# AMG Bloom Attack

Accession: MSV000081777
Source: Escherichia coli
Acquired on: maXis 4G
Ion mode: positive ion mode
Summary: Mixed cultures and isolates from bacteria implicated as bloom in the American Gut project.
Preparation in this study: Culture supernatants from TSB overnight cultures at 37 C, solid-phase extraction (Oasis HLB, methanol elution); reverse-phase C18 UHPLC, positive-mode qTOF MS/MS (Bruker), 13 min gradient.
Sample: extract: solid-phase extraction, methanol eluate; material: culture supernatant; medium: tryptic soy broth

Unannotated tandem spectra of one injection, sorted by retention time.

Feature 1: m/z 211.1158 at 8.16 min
m/z & Rel. Int. \\
86.083 & 215 \\
98.047 & 19 \\
108.067 & 15 \\
114.083 & 33 \\
137.042 & 17 \\
140.128 & 22 \\
152.122 & 17 \\
154.052 & 39 \\
155.130 & 20 \\
156.122 & 20 \\
163.102 & 19 \\
183.126 & 41 \\
184.129 & 30 \\
192.095 & 13 \\
211.117 & 999 \\

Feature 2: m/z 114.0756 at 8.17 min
m/z & Rel. Int. \\
74.926 & 55 \\
89.991 & 141 \\
94.990 & 109 \\
97.063 & 64 \\
111.917 & 48 \\
114.075 & 999 \\

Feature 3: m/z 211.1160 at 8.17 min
m/z & Rel. Int. \\
82.056 & 35 \\
86.083 & 215 \\
98.043 & 44 \\
123.049 & 18 \\
137.083 & 29 \\
138.107 & 31 \\
154.052 & 85 \\
156.131 & 36 \\
164.117 & 18 \\
166.101 & 20 \\
181.070 & 24 \\
183.126 & 235 \\
193.048 & 19 \\
194.093 & 28 \\
209.097 & 17 \\
211.116 & 999 \\

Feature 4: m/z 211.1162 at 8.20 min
m/z & Rel. Int. \\
77.007 & 12 \\
81.057 & 23 \\
86.084 & 246 \\
98.046 & 92 \\
99.051 & 16 \\
99.087 & 25 \\
109.062 & 22 \\
114.076 & 96 \\
127.068 & 22 \\
136.094 & 19 \\
138.109 & 80 \\
142.022 & 27 \\
153.044 & 30 \\
154.021 & 19 \\
154.057 & 30 \\
155.060 & 30 \\
155.173 & 13 \\
183.127 & 27 \\
185.134 & 27 \\
194.086 & 16 \\
209.156 & 13 \\
211.117 & 999 \\

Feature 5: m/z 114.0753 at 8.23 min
m/z & Rel. Int. \\
74.929 & 36 \\
89.989 & 109 \\
96.066 & 117 \\
97.055 & 59 \\
98.995 & 106 \\
110.926 & 70 \\
114.076 & 999 \\

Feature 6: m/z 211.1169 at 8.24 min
m/z & Rel. Int. \\
86.083 & 107 \\
98.046 & 94 \\
109.060 & 22 \\
114.072 & 38 \\
120.062 & 19 \\
122.076 & 21 \\
138.110 & 57 \\
152.048 & 35 \\
154.058 & 39 \\
168.049 & 17 \\
168.108 & 22 \\
169.056 & 17 \\
183.103 & 36 \\
183.125 & 40 \\
211.116 & 999 \\

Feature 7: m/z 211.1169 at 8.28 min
m/z & Rel. Int. \\
86.083 & 201 \\
87.086 & 72 \\
98.047 & 146 \\
109.060 & 28 \\
115.091 & 37 \\
127.068 & 34 \\
127.944 & 15 \\
138.108 & 67 \\
151.128 & 23 \\
153.052 & 22 \\
154.049 & 29 \\
155.057 & 35 \\
155.135 & 20 \\
156.112 & 27 \\
166.093 & 15 \\
170.169 & 16 \\
183.124 & 70 \\
193.134 & 24 \\
211.117 & 999 \\

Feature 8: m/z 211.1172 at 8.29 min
m/z & Rel. Int. \\
84.041 & 17 \\
86.084 & 104 \\
98.046 & 130 \\
114.080 & 55 \\
114.979 & 18 \\
137.080 & 19 \\
139.109 & 31 \\
151.021 & 13 \\
152.050 & 25 \\
154.055 & 110 \\
166.103 & 21 \\
176.045 & 17 \\
183.123 & 45 \\
184.133 & 32 \\
194.102 & 18 \\
209.109 & 16 \\
211.118 & 999 \\

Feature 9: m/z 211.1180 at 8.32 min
m/z & Rel. Int. \\
86.085 & 150 \\
87.089 & 24 \\
98.047 & 54 \\
109.066 & 27 \\
110.061 & 17 \\
114.074 & 60 \\
123.065 & 22 \\
126.025 & 22 \\
129.029 & 26 \\
138.110 & 177 \\
151.011 & 17 \\
154.055 & 116 \\
155.136 & 63 \\
177.055 & 22 \\
183.131 & 61 \\
185.145 & 17 \\
194.067 & 31 \\
211.118 & 999 \\

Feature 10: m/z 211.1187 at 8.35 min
m/z & Rel. Int. \\
86.085 & 153 \\
98.047 & 90 \\
114.077 & 36 \\
127.066 & 22 \\
138.112 & 63 \\
140.040 & 29 \\
149.087 & 22 \\
153.037 & 13 \\
154.053 & 72 \\
155.061 & 20 \\
155.138 & 31 \\
168.062 & 18 \\
183.123 & 77 \\
194.097 & 12 \\
211.119 & 999 \\

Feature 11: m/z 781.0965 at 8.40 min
m/z & Rel. Int. \\
167.041 & 35 \\
207.012 & 39 \\
223.034 & 117 \\
225.016 & 111 \\
226.021 & 48 \\
266.965 & 68 \\
268.948 & 38 \\
284.975 & 38 \\
285.975 & 53 \\
286.973 & 44 \\
297.047 & 57 \\
299.027 & 117 \\
300.027 & 96 \\
301.026 & 35 \\
355.029 & 51 \\
356.028 & 92 \\
357.030 & 103 \\
358.989 & 58 \\
360.983 & 36 \\
371.058 & 179 \\
372.061 & 95 \\
373.057 & 112 \\
374.052 & 53 \\
431.041 & 47 \\
445.066 & 42 \\
446.070 & 36 \\
447.067 & 81 \\
781.095 & 999 \\

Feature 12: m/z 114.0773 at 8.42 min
m/z & Rel. Int. \\
92.934 & 31 \\
98.996 & 135 \\
99.992 & 67 \\
107.999 & 85 \\
114.078 & 999 \\

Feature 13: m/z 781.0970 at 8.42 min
m/z & Rel. Int. \\
80.937 & 79 \\
118.072 & 57 \\
167.032 & 88 \\
190.880 & 90 \\
191.972 & 61 \\
194.093 & 57 \\
224.032 & 134 \\
225.013 & 195 \\
226.012 & 73 \\
284.972 & 125 \\
298.046 & 114 \\
299.022 & 79 \\
300.021 & 103 \\
301.024 & 83 \\
355.038 & 209 \\
357.024 & 86 \\
371.041 & 90 \\
371.059 & 103 \\
372.060 & 154 \\
373.056 & 277 \\
374.053 & 75 \\
415.985 & 66 \\
429.033 & 64 \\
432.041 & 77 \\
446.081 & 64 \\
447.066 & 99 \\
450.018 & 59 \\
781.096 & 999 \\

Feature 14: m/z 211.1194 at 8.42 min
m/z & Rel. Int. \\
86.084 & 90 \\
98.047 & 87 \\
99.050 & 15 \\
106.071 & 27 \\
112.059 & 15 \\
114.075 & 44 \\
123.100 & 29 \\
137.063 & 30 \\
138.111 & 22 \\
140.125 & 32 \\
146.105 & 24 \\
150.027 & 17 \\
153.029 & 18 \\
154.055 & 89 \\
155.062 & 26 \\
156.138 & 17 \\
166.030 & 26 \\
166.098 & 29 \\
168.110 & 31 \\
169.137 & 28 \\
183.129 & 129 \\
184.130 & 25 \\
192.041 & 15 \\
194.074 & 23 \\
211.119 & 999 \\

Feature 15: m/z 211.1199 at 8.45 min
m/z & Rel. Int. \\
82.056 & 27 \\
86.084 & 165 \\
87.083 & 41 \\
98.048 & 50 \\
101.055 & 27 \\
114.076 & 50 \\
127.086 & 31 \\
129.050 & 27 \\
135.105 & 31 \\
138.108 & 137 \\
150.082 & 15 \\
151.093 & 31 \\
153.041 & 50 \\
154.052 & 57 \\
166.108 & 22 \\
167.128 & 26 \\
168.051 & 23 \\
171.092 & 42 \\
183.127 & 71 \\
194.095 & 30 \\
211.119 & 999 \\

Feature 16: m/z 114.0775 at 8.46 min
m/z & Rel. Int. \\
74.922 & 35 \\
98.995 & 164 \\
108.000 & 78 \\
114.078 & 999 \\

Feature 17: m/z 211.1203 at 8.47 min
m/z & Rel. Int. \\
84.068 & 25 \\
86.086 & 117 \\
98.047 & 101 \\
114.079 & 65 \\
127.074 & 18 \\
138.126 & 40 \\
139.116 & 60 \\
140.034 & 24 \\
153.051 & 17 \\
154.057 & 89 \\
155.103 & 20 \\
155.137 & 18 \\
156.059 & 28 \\
156.943 & 20 \\
168.118 & 22 \\
183.126 & 61 \\
184.135 & 41 \\
211.120 & 999 \\

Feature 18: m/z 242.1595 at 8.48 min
m/z & Rel. Int. \\
84.068 & 136 \\
85.026 & 127 \\
86.090 & 158 \\
112.063 & 210 \\
113.002 & 140 \\
113.094 & 127 \\
128.023 & 149 \\
138.114 & 180 \\
141.087 & 412 \\
141.114 & 180 \\
153.079 & 140 \\
162.884 & 110 \\
170.079 & 193 \\
175.085 & 53 \\
183.128 & 96 \\
185.052 & 53 \\
197.153 & 149 \\
198.142 & 88 \\
199.188 & 131 \\
207.130 & 101 \\
210.062 & 118 \\
225.135 & 999 \\
226.137 & 158 \\
242.159 & 609 \\

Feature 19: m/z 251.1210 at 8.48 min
m/z & Rel. Int. \\
82.014 & 93 \\
83.051 & 103 \\
86.085 & 128 \\
89.049 & 89 \\
110.059 & 196 \\
119.025 & 64 \\
140.017 & 107 \\
147.050 & 89 \\
167.100 & 78 \\
175.123 & 125 \\
178.066 & 46 \\
190.113 & 96 \\
195.072 & 64 \\
195.090 & 71 \\
211.123 & 221 \\
223.128 & 146 \\
227.913 & 39 \\
234.088 & 86 \\
245.850 & 75 \\
251.121 & 999 \\

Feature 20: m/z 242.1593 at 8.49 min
m/z & Rel. Int. \\
80.938 & 126 \\
82.933 & 61 \\
84.033 & 90 \\
85.028 & 90 \\
86.086 & 79 \\
112.064 & 230 \\
125.055 & 122 \\
129.089 & 72 \\
141.088 & 212 \\
148.940 & 75 \\
152.137 & 122 \\
154.048 & 50 \\
161.876 & 43 \\
162.029 & 61 \\
162.194 & 68 \\
169.076 & 137 \\
171.090 & 75 \\
197.140 & 83 \\
210.861 & 93 \\
214.095 & 115 \\
225.135 & 794 \\
226.136 & 352 \\
239.072 & 79 \\
242.161 & 999 \\

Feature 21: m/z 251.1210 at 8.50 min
m/z & Rel. Int. \\
82.043 & 98 \\
82.930 & 39 \\
85.029 & 61 \\
95.048 & 68 \\
96.031 & 54 \\
110.058 & 309 \\
111.063 & 54 \\
120.046 & 59 \\
120.067 & 91 \\
122.053 & 50 \\
136.074 & 45 \\
161.084 & 75 \\
171.953 & 64 \\
176.989 & 34 \\
178.101 & 41 \\
182.868 & 41 \\
184.867 & 54 \\
191.063 & 73 \\
195.097 & 52 \\
201.113 & 36 \\
223.141 & 30 \\
225.069 & 32 \\
231.982 & 41 \\
245.148 & 39 \\
251.124 & 999 \\

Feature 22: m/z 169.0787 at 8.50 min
m/z & Rel. Int. \\
96.071 & 79 \\
98.038 & 62 \\
113.089 & 79 \\
121.064 & 92 \\
126.068 & 53 \\
141.086 & 66 \\
154.067 & 79 \\
169.077 & 999 \\

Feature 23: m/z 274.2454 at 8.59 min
m/z & Rel. Int. \\
106.069 & 57 \\
120.069 & 88 \\
163.080 & 74 \\
187.061 & 60 \\
218.113 & 57 \\
224.835 & 83 \\
251.114 & 106 \\
255.223 & 80 \\
256.195 & 68 \\
258.958 & 68 \\
259.115 & 34 \\
274.248 & 999 \\

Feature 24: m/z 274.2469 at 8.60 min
m/z & Rel. Int. \\
84.072 & 65 \\
97.008 & 99 \\
106.075 & 116 \\
117.950 & 71 \\
175.052 & 95 \\
181.079 & 95 \\
188.071 & 92 \\
192.885 & 61 \\
207.054 & 54 \\
212.135 & 92 \\
214.994 & 51 \\
227.107 & 37 \\
241.958 & 78 \\
256.180 & 112 \\
258.238 & 65 \\
259.069 & 68 \\
259.125 & 143 \\
274.245 & 999 \\

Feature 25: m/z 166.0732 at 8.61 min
m/z & Rel. Int. \\
95.050 & 230 \\
107.051 & 320 \\
107.122 & 51 \\
120.069 & 453 \\
121.072 & 78 \\
122.071 & 113 \\
123.079 & 234 \\
123.099 & 82 \\
124.052 & 113 \\
124.073 & 86 \\
125.066 & 156 \\
135.078 & 137 \\
139.104 & 137 \\
148.069 & 90 \\
149.042 & 82 \\
149.114 & 82 \\
152.076 & 98 \\
166.073 & 999 \\

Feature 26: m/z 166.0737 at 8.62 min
m/z & Rel. Int. \\
86.081 & 96 \\
103.045 & 69 \\
120.068 & 999 \\
121.071 & 66 \\
123.006 & 51 \\
123.070 & 63 \\
124.073 & 319 \\
125.073 & 42 \\
137.056 & 78 \\
137.089 & 102 \\
139.071 & 63 \\
139.107 & 208 \\
148.071 & 63 \\
149.063 & 93 \\
149.093 & 75 \\
152.021 & 93 \\
166.074 & 331 \\

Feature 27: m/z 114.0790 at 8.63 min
m/z & Rel. Int. \\
86.050 & 120 \\
98.994 & 168 \\
102.929 & 109 \\
114.079 & 999 \\

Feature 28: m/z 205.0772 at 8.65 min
m/z & Rel. Int. \\
116.038 & 108 \\
116.059 & 99 \\
118.042 & 104 \\
122.021 & 91 \\
132.049 & 87 \\
132.070 & 99 \\
142.052 & 104 \\
143.062 & 91 \\
144.068 & 95 \\
145.070 & 125 \\
146.043 & 454 \\
147.049 & 104 \\
151.070 & 91 \\
159.076 & 112 \\
162.889 & 195 \\
163.061 & 78 \\
163.104 & 112 \\
181.956 & 82 \\
188.050 & 999 \\
189.049 & 78 \\

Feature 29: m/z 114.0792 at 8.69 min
m/z & Rel. Int. \\
75.945 & 122 \\
92.941 & 63 \\
96.070 & 69 \\
98.995 & 76 \\
111.006 & 125 \\
114.078 & 999 \\

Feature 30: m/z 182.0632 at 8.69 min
m/z & Rel. Int. \\
103.045 & 143 \\
110.075 & 118 \\
116.951 & 97 \\
133.064 & 109 \\
135.079 & 97 \\
136.073 & 97 \\
138.035 & 222 \\
139.038 & 155 \\
140.051 & 92 \\
153.114 & 88 \\
153.137 & 147 \\
156.045 & 210 \\
164.051 & 97 \\
165.057 & 113 \\
170.040 & 118 \\
182.062 & 999 \\

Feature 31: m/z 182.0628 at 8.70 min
m/z & Rel. Int. \\
85.068 & 57 \\
86.086 & 62 \\
97.065 & 66 \\
98.970 & 42 \\
109.070 & 42 \\
128.053 & 47 \\
137.053 & 52 \\
139.953 & 84 \\
140.056 & 49 \\
140.076 & 76 \\
140.095 & 64 \\
147.045 & 54 \\
150.945 & 47 \\
153.124 & 148 \\
155.102 & 172 \\
156.049 & 54 \\
164.060 & 263 \\
165.043 & 39 \\
182.063 & 999 \\

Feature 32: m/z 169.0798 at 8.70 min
m/z & Rel. Int. \\
126.040 & 95 \\
140.114 & 136 \\
141.090 & 103 \\
152.059 & 49 \\
153.061 & 78 \\
166.020 & 103 \\
169.081 & 999 \\

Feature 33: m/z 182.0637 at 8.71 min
m/z & Rel. Int. \\
83.038 & 44 \\
85.066 & 37 \\
86.083 & 53 \\
110.060 & 79 \\
118.959 & 65 \\
125.065 & 53 \\
137.092 & 72 \\
138.056 & 49 \\
138.864 & 30 \\
140.107 & 39 \\
142.936 & 32 \\
153.123 & 271 \\
154.125 & 32 \\
156.052 & 53 \\
156.102 & 39 \\
164.070 & 88 \\
165.043 & 83 \\
168.050 & 58 \\
182.062 & 999 \\

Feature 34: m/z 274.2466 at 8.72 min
m/z & Rel. Int. \\
106.076 & 168 \\
110.062 & 77 \\
173.113 & 82 \\
175.105 & 136 \\
230.222 & 54 \\
230.244 & 95 \\
253.874 & 73 \\
256.234 & 91 \\
257.255 & 82 \\
271.848 & 104 \\
274.249 & 999 \\

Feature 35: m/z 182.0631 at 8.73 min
m/z & Rel. Int. \\
86.086 & 68 \\
107.075 & 100 \\
121.063 & 77 \\
123.065 & 37 \\
136.100 & 37 \\
138.060 & 51 \\
140.054 & 94 \\
150.045 & 48 \\
153.099 & 54 \\
153.124 & 265 \\
154.080 & 68 \\
155.106 & 165 \\
164.053 & 165 \\
165.086 & 137 \\
182.064 & 999 \\

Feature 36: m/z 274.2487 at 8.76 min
m/z & Rel. Int. \\
88.063 & 84 \\
106.071 & 65 \\
139.073 & 65 \\
172.051 & 62 \\
191.113 & 109 \\
208.873 & 78 \\
214.073 & 93 \\
215.051 & 68 \\
246.089 & 171 \\
255.231 & 78 \\
256.234 & 146 \\
258.075 & 59 \\
259.190 & 65 \\
272.090 & 75 \\
274.245 & 999 \\

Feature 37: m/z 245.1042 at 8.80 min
m/z & Rel. Int. \\
97.051 & 67 \\
116.036 & 153 \\
120.064 & 130 \\
121.074 & 95 \\
124.073 & 567 \\
133.955 & 90 \\
140.128 & 77 \\
148.069 & 130 \\
149.114 & 162 \\
152.129 & 117 \\
155.073 & 140 \\
177.116 & 108 \\
179.963 & 81 \\
181.080 & 216 \\
181.101 & 112 \\
182.084 & 122 \\
183.081 & 50 \\
185.069 & 135 \\
204.093 & 130 \\
211.103 & 99 \\
217.975 & 63 \\
226.156 & 99 \\
229.047 & 72 \\
243.164 & 54 \\
245.107 & 999 \\

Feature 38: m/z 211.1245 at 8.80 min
m/z & Rel. Int. \\
84.035 & 14 \\
86.086 & 133 \\
98.051 & 41 \\
98.087 & 12 \\
110.051 & 9 \\
114.083 & 13 \\
114.100 & 14 \\
115.082 & 16 \\
127.077 & 20 \\
135.107 & 20 \\
138.111 & 41 \\
152.046 & 12 \\
153.082 & 23 \\
166.103 & 13 \\
167.040 & 14 \\
168.047 & 10 \\
168.122 & 13 \\
183.134 & 45 \\
184.135 & 39 \\
185.089 & 20 \\
188.153 & 13 \\
192.082 & 18 \\
193.085 & 18 \\
211.124 & 999 \\

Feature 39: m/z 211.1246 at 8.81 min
m/z & Rel. Int. \\
76.031 & 16 \\
82.052 & 14 \\
85.070 & 33 \\
86.086 & 180 \\
98.050 & 69 \\
112.953 & 22 \\
114.079 & 21 \\
114.969 & 14 \\
126.069 & 21 \\
127.075 & 12 \\
136.056 & 17 \\
138.110 & 12 \\
149.094 & 10 \\
154.059 & 45 \\
155.135 & 19 \\
156.072 & 15 \\
156.186 & 7 \\
164.056 & 14 \\
165.104 & 13 \\
167.140 & 30 \\
183.131 & 31 \\
184.132 & 32 \\
195.106 & 23 \\
211.124 & 999 \\

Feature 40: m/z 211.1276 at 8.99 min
m/z & Rel. Int. \\
85.031 & 15 \\
86.088 & 127 \\
98.052 & 17 \\
99.052 & 18 \\
114.081 & 14 \\
121.096 & 19 \\
124.069 & 10 \\
145.032 & 12 \\
147.070 & 15 \\
153.047 & 12 \\
154.041 & 11 \\
154.064 & 41 \\
155.067 & 9 \\
157.076 & 14 \\
166.117 & 10 \\
169.061 & 13 \\
169.086 & 9 \\
183.133 & 31 \\
193.055 & 8 \\
194.103 & 10 \\
198.045 & 12 \\
211.127 & 999 \\

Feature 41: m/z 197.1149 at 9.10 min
m/z & Rel. Int. \\
86.092 & 20 \\
95.080 & 25 \\
98.053 & 18 \\
100.071 & 44 \\
103.068 & 15 \\
112.105 & 17 \\
113.064 & 18 \\
115.052 & 13 \\
119.075 & 15 \\
124.103 & 100 \\
125.103 & 26 \\
126.070 & 16 \\
130.043 & 18 \\
135.064 & 15 \\
141.127 & 17 \\
148.966 & 30 \\
149.042 & 13 \\
153.054 & 15 \\
153.120 & 18 \\
154.061 & 87 \\
169.122 & 48 \\
170.125 & 19 \\
179.101 & 16 \\
195.100 & 12 \\
197.115 & 999 \\

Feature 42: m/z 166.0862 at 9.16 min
m/z & Rel. Int. \\
80.943 & 64 \\
83.049 & 96 \\
120.072 & 463 \\
121.071 & 70 \\
122.059 & 49 \\
123.084 & 78 \\
124.077 & 327 \\
125.069 & 78 \\
137.103 & 78 \\
139.085 & 75 \\
139.114 & 223 \\
147.083 & 55 \\
148.082 & 46 \\
166.088 & 999 \\

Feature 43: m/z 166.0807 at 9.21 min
m/z & Rel. Int. \\
80.942 & 71 \\
83.058 & 119 \\
84.035 & 90 \\
93.063 & 168 \\
95.053 & 197 \\
103.047 & 142 \\
109.069 & 113 \\
119.068 & 84 \\
120.073 & 999 \\
121.069 & 77 \\
122.075 & 71 \\
123.005 & 87 \\
123.077 & 55 \\
124.079 & 674 \\
125.079 & 155 \\
139.115 & 342 \\
149.065 & 74 \\
149.079 & 132 \\
149.103 & 68 \\
166.084 & 641 \\

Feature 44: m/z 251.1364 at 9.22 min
m/z & Rel. Int. \\
82.939 & 142 \\
84.075 & 71 \\
110.064 & 257 \\
111.067 & 91 \\
123.050 & 75 \\
131.055 & 126 \\
139.055 & 71 \\
141.094 & 95 \\
145.064 & 107 \\
150.028 & 87 \\
162.090 & 95 \\
178.110 & 91 \\
178.126 & 99 \\
190.077 & 118 \\
206.073 & 79 \\
223.140 & 375 \\
234.134 & 79 \\
246.111 & 67 \\
249.069 & 59 \\
251.136 & 999 \\

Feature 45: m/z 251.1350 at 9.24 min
m/z & Rel. Int. \\
82.059 & 99 \\
83.055 & 77 \\
86.091 & 263 \\
108.072 & 66 \\
110.065 & 179 \\
111.053 & 139 \\
121.025 & 95 \\
138.059 & 66 \\
178.126 & 227 \\
179.129 & 44 \\
218.105 & 139 \\
223.143 & 95 \\
234.111 & 95 \\
251.137 & 999 \\

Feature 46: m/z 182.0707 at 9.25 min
m/z & Rel. Int. \\
105.041 & 58 \\
107.043 & 90 \\
123.046 & 70 \\
123.076 & 127 \\
135.081 & 98 \\
136.069 & 64 \\
138.061 & 64 \\
139.077 & 81 \\
140.037 & 70 \\
147.110 & 58 \\
149.037 & 35 \\
153.094 & 61 \\
153.127 & 194 \\
155.095 & 75 \\
155.129 & 119 \\
156.052 & 38 \\
156.104 & 72 \\
162.044 & 70 \\
163.022 & 64 \\
164.057 & 217 \\
164.111 & 81 \\
165.088 & 67 \\
166.051 & 81 \\
166.091 & 81 \\
177.947 & 41 \\
182.070 & 999 \\

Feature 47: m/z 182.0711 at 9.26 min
m/z & Rel. Int. \\
84.052 & 45 \\
113.049 & 43 \\
114.044 & 60 \\
122.051 & 43 \\
123.086 & 53 \\
139.079 & 101 \\
140.052 & 45 \\
140.075 & 29 \\
151.112 & 53 \\
153.130 & 130 \\
163.049 & 68 \\
164.056 & 158 \\
164.097 & 43 \\
165.088 & 49 \\
166.974 & 39 \\
182.072 & 999 \\

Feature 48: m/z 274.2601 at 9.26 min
m/z & Rel. Int. \\
88.071 & 29 \\
106.077 & 39 \\
129.091 & 41 \\
130.031 & 23 \\
142.113 & 41 \\
152.827 & 27 \\
175.075 & 48 \\
186.119 & 33 \\
234.137 & 52 \\
274.260 & 999 \\

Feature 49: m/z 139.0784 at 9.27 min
m/z & Rel. Int. \\
110.043 & 108 \\
115.023 & 87 \\
118.961 & 64 \\
121.068 & 310 \\
122.063 & 77 \\
122.872 & 50 \\
139.079 & 999 \\

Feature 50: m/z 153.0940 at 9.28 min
m/z & Rel. Int. \\
110.058 & 89 \\
120.958 & 68 \\
123.084 & 190 \\
124.088 & 50 \\
125.035 & 56 \\
125.069 & 95 \\
125.106 & 86 \\
153.095 & 999 \\

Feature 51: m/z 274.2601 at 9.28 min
m/z & Rel. Int. \\
106.074 & 56 \\
112.069 & 94 \\
128.104 & 76 \\
129.050 & 47 \\
151.064 & 85 \\
157.063 & 82 \\
181.076 & 59 \\
184.077 & 85 \\
187.091 & 38 \\
203.065 & 62 \\
212.221 & 50 \\
221.100 & 76 \\
231.149 & 100 \\
274.259 & 999 \\
